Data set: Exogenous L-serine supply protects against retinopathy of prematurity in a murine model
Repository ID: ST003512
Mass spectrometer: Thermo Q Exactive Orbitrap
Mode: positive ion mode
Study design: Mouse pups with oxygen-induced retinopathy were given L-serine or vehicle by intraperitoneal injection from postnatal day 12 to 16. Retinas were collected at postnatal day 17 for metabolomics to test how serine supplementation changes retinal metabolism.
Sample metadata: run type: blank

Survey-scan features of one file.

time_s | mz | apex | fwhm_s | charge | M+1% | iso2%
1515 | 78.337 | 6.0e3 | 33 | - | - | -
1515 | 159.047 | 5.9e3 | 30 | - | - | -
1518 | 97.065 | 7.4e3 | 73 | - | - | -
1520 | 179.063 | 7.1e3 | 109 | - | - | -
1521 | 173.080 | 7.0e3 | 32 | - | - | -
1521 | 353.935 | 6.5e3 | 67 | - | - | -
1521 | 99.092 | 6.0e3 | 41 | - | - | -
1521 | 101.060 | 6.0e3 | 37 | - | - | -
1521 | 164.136 | 5.9e3 | 23 | - | - | -
1521 | 314.886 | 5.9e3 | 8 | - | - | -
1522 | 268.893 | 7.0e3 | 43 | - | - | -
1524 | 258.975 | 6.2e3 | 8 | - | - | -
1525 | 164.995 | 9.2e3 | 319 | - | - | -
1525 | 221.735 | 6.1e3 | 186 | - | - | -
1526 | 145.014 | 1.8e4 | 27 | - | - | -
1526 | 130.050 | 6.2e3 | 160 | - | - | -
1528 | 132.047 | 6.0e3 | 85 | - | - | -
1529 | 112.095 | 1.0e4 | 410 | - | - | -
1530 | 296.045 | 9.0e3 | 302 | - | - | -
1530 | 164.128 | 6.6e3 | 58 | - | - | -
1532 | 74.109 | 1.1e4 | 8 | - | - | -
1532 | 147.977 | 8.1e3 | 194 | - | - | -
1533 | 115.087 | 6.7e3 | 56 | - | - | -
1535 | 74.086 | 1.3e4 | 25 | - | - | -
1535 | 101.060 | 6.9e3 | 84 | - | - | -
1535 | 97.040 | 6.5e3 | 115 | - | - | -
1535 | 212.164 | 6.4e3 | 91 | - | - | -
1535 | 124.112 | 6.1e3 | 60 | - | - | -
1536 | 122.008 | 8.4e3 | 14 | - | - | -
1536 | 121.047 | 6.2e3 | 148 | - | - | -
1536 | 356.290 | 6.1e3 | 53 | - | - | -
1540 | 126.128 | 6.5e3 | 27 | - | - | -
1541 | 382.315 | 6.3e3 | 34 | - | - | -
1541 | 378.861 | 5.9e3 | 62 | - | - | -
1544 | 84.426 | 6.4e3 | 14 | - | - | -
1550 | 122.008 | 6.7e3 | 37 | - | - | -
1554 | 288.202 | 7.0e3 | 122 | - | - | -
1557 | 131.118 | 5.9e3 | 165 | - | - | -
1558 | 154.133 | 6.2e3 | 33 | - | - | -
1558 | 142.086 | 6.1e3 | 153 | - | - | -
1558 | 227.113 | 6.0e3 | 71 | - | - | -
1558 | 225.196 | 5.9e3 | 17 | - | - | -
1561 | 109.076 | 6.0e3 | 131 | - | - | -
1561 | 163.075 | 5.8e3 | 54 | - | - | -
1562 | 74.109 | 1.1e4 | 18 | - | - | -
1562 | 90.055 | 6.5e3 | 56 | - | - | -
1565 | 138.055 | 6.5e3 | 126 | - | - | -
1568 | 235.169 | 6.1e3 | 26 | - | - | -
1569 | 132.047 | 7.5e3 | 26 | - | - | -
1569 | 73.065 | 5.9e3 | 69 | - | - | -
1570 | 132.077 | 6.3e3 | 56 | - | - | -
1572 | 252.996 | 6.3e3 | 63 | - | - | -
1572 | 173.128 | 6.2e3 | 51 | - | - | -
1573 | 150.055 | 6.1e3 | 36 | - | - | -
1574 | 122.008 | 7.5e3 | 21 | - | - | -
1576 | 316.284 | 8.8e3 | 207 | - | - | -
1577 | 156.102 | 6.3e3 | 67 | - | - | -
1577 | 164.128 | 5.9e3 | 88 | - | - | -
1579 | 124.112 | 6.3e3 | 92 | - | - | -
1581 | 164.136 | 6.3e3 | 134 | - | - | -
1583 | 239.997 | 6.4e3 | 55 | - | - | -
1584 | 81.070 | 7.2e3 | 128 | - | - | -
1588 | 85.040 | 7.8e3 | 134 | - | - | -
1590 | 103.955 | 5.5e4 | 8 | - | - | -
1590 | 122.008 | 7.8e3 | 7 | - | - | -
1591 | 78.338 | 6.9e3 | 63 | - | - | -
1594 | 240.071 | 6.5e3 | 205 | - | - | -
1594 | 97.065 | 6.1e3 | 19 | - | - | -
1595 | 158.117 | 7.2e3 | 203 | - | - | -
1595 | 187.144 | 7.0e3 | 404 | - | - | -
1596 | 97.040 | 5.9e3 | 26 | - | - | -
1598 | 400.887 | 6.3e3 | 66 | - | - | -
1599 | 177.127 | 8.4e3 | 196 | - | - | -
1602 | 74.109 | 1.5e4 | 18 | - | - | -
1605 | 139.050 | 7.2e3 | 205 | - | - | -
1606 | 280.899 | 6.9e3 | 159 | - | - | -
1606 | 374.999 | 6.5e3 | 107 | - | - | -
1606 | 180.044 | 6.0e3 | 11 | - | - | -
1606 | 314.885 | 5.9e3 | 79 | - | - | -
1609 | 122.008 | 8.5e3 | 15 | - | - | -
1610 | 153.091 | 7.2e3 | 168 | - | - | -
1613 | 145.014 | 1.7e4 | 18 | - | - | -
1613 | 391.960 | 8.0e3 | 57 | - | - | -
1613 | 138.951 | 5.8e3 | 8 | - | - | -
1614 | 103.955 | 5.3e4 | 19 | - | - | -
1617 | 74.085 | 1.7e4 | 26 | - | - | -
1617 | 144.950 | 1.7e4 | 31 | - | - | -
1617 | 314.268 | 6.4e3 | 233 | - | - | -
1617 | 122.008 | 6.0e3 | 7 | - | - | -
1618 | 150.055 | 6.3e3 | 26 | - | - | -
1620 | 151.011 | 7.2e3 | 189 | - | - | -
1621 | 115.087 | 6.7e3 | 141 | - | - | -
1624 | 324.921 | 8.7e3 | 123 | - | - | -
1624 | 152.081 | 6.1e3 | 31 | - | - | -
1628 | 144.951 | 1.4e4 | 49 | - | - | -
1628 | 122.007 | 6.6e3 | 23 | - | - | -
1628 | 156.102 | 6.1e3 | 27 | - | - | -
1629 | 243.206 | 6.2e3 | 152 | - | - | -
1629 | 213.159 | 6.2e3 | 48 | - | - | -
1632 | 266.074 | 6.3e3 | 138 | - | - | -
1633 | 251.031 | 6.0e3 | 10 | - | - | -
1635 | 75.056 | 9.4e3 | 45 | - | - | -
1637 | 74.108 | 1.7e4 | 33 | - | - | -
1639 | 95.061 | 7.0e3 | 60 | - | - | -
1640 | 130.933 | 7.7e3 | 57 | - | - | -
1640 | 122.007 | 6.4e3 | 64 | - | - | -
1643 | 318.975 | 6.5e3 | 44 | - | - | -
1644 | 84.426 | 6.2e3 | 37 | - | - | -
1646 | 103.955 | 5.4e4 | 26 | - | - | -
1647 | 74.086 | 1.6e4 | 22 | - | - | -
1650 | 164.920 | 6.6e3 | 44 | - | - | -
1650 | 173.128 | 6.4e3 | 29 | - | - | -
1659 | 100.040 | 6.4e3 | 53 | - | - | -
1659 | 121.047 | 6.1e3 | 45 | - | - | -
1659 | 235.169 | 6.0e3 | 52 | - | - | -
1663 | 353.904 | 6.1e3 | 40 | - | - | -
1665 | 218.984 | 6.3e3 | 31 | - | - | -
1666 | 81.070 | 7.5e3 | 100 | - | - | -
1668 | 78.337 | 6.1e3 | 116 | - | - | -
1669 | 138.091 | 6.7e3 | 111 | - | - | -
1669 | 198.991 | 6.2e3 | 115 | - | - | -
1670 | 122.008 | 7.6e3 | 52 | - | - | -
1670 | 121.047 | 6.9e3 | 25 | - | - | -
1670 | 147.977 | 6.0e3 | 67 | - | - | -
1672 | 192.159 | 6.4e3 | 64 | - | - | -
1676 | 74.085 | 1.6e4 | 27 | - | - | -
1676 | 146.948 | 6.2e3 | 96 | - | - | -
1677 | 246.155 | 7.0e3 | 88 | - | - | -
1677 | 267.108 | 6.2e3 | 75 | - | - | -
1677 | 82.014 | 6.2e3 | 93 | - | - | -
1680 | 103.955 | 4.7e4 | 15 | - | - | -
1680 | 440.883 | 6.2e3 | 40 | - | - | -
1680 | 249.024 | 6.1e3 | 63 | - | - | -
1681 | 356.290 | 6.0e3 | 85 | - | - | -
1683 | 74.109 | 1.4e4 | 31 | - | - | -
1684 | 200.997 | 6.0e3 | 96 | - | - | -
1687 | 84.426 | 6.5e3 | 15 | - | - | -
1689 | 164.136 | 6.0e3 | 25 | - | - | -
1691 | 226.091 | 8.6e3 | 259 | - | - | -
1691 | 156.102 | 5.9e3 | 74 | - | - | -
1692 | 314.886 | 6.4e3 | 129 | - | - | -
1695 | 227.113 | 6.1e3 | 81 | - | - | -
1695 | 173.128 | 6.0e3 | 11 | - | - | -
1698 | 290.867 | 6.2e3 | 52 | - | - | -
1699 | 179.063 | 6.4e3 | 49 | - | - | -
1700 | 145.013 | 1.3e4 | 37 | - | - | -
1702 | 115.075 | 8.1e3 | 441 | - | - | -
1702 | 166.097 | 6.6e3 | 66 | - | - | -
1702 | 122.071 | 6.2e3 | 56 | - | - | -
1704 | 110.060 | 7.8e3 | 163 | - | - | -
1704 | 153.091 | 6.4e3 | 22 | - | - | -
1710 | 103.955 | 4.1e4 | 12 | - | - | -
1717 | 122.007 | 8.0e3 | 31 | - | - | -
1717 | 84.425 | 7.1e3 | 190 | - | - | -
1717 | 356.290 | 6.1e3 | 34 | - | - | -
1717 | 391.889 | 5.8e3 | 45 | - | - | -
1718 | 169.133 | 6.2e3 | 53 | - | - | -
1722 | 74.108 | 1.4e4 | 14 | - | - | -
1722 | 377.941 | 6.4e3 | 160 | - | - | -
1722 | 151.011 | 5.9e3 | 38 | - | - | -
1725 | 103.955 | 4.5e4 | 10 | - | - | -
1730 | 144.950 | 1.3e4 | 18 | - | - | -
1732 | 74.085 | 1.4e4 | 37 | - | - | -
1732 | 95.050 | 6.0e3 | 26 | - | - | -
1733 | 122.008 | 7.0e3 | 40 | - | - | -
1735 | 146.948 | 6.0e3 | 33 | - | - | -
1737 | 356.290 | 6.5e3 | 10 | - | - | -
1741 | 177.057 | 5.9e3 | 45 | - | - | -
1743 | 95.061 | 6.0e3 | 109 | - | - | -
1744 | 103.955 | 4.3e4 | 15 | - | - | -
1744 | 166.097 | 6.6e3 | 14 | - | - | -
1746 | 126.066 | 6.6e3 | 58 | - | - | -
1746 | 211.105 | 6.5e3 | 33 | - | - | -
1747 | 288.195 | 5.9e3 | 33 | - | - | -
1748 | 74.109 | 1.1e4 | 11 | - | - | -
1748 | 145.014 | 1.1e4 | 11 | - | - | -
1752 | 111.081 | 5.8e3 | 86 | - | - | -
1754 | 122.071 | 6.7e3 | 29 | - | - | -
1755 | 131.118 | 6.3e3 | 88 | - | - | -
1758 | 266.074 | 6.1e3 | 8 | - | - | -
1763 | 74.109 | 1.1e4 | 21 | - | - | -
1763 | 324.921 | 7.4e3 | 130 | - | - | -
1763 | 240.990 | 7.3e3 | 62 | - | - | -
1763 | 78.338 | 6.7e3 | 23 | - | - | -
1766 | 122.008 | 8.7e3 | 12 | - | - | -
1770 | 179.063 | 6.0e3 | 35 | - | - | -
1774 | 122.008 | 7.9e3 | 19 | - | - | -
1778 | 103.956 | 3.9e4 | 21 | - | - | -
1787 | 356.290 | 8.7e3 | 14 | - | - | -
1787 | 95.050 | 5.9e3 | 26 | - | - | -
1791 | 144.951 | 1.1e4 | 27 | - | - | -
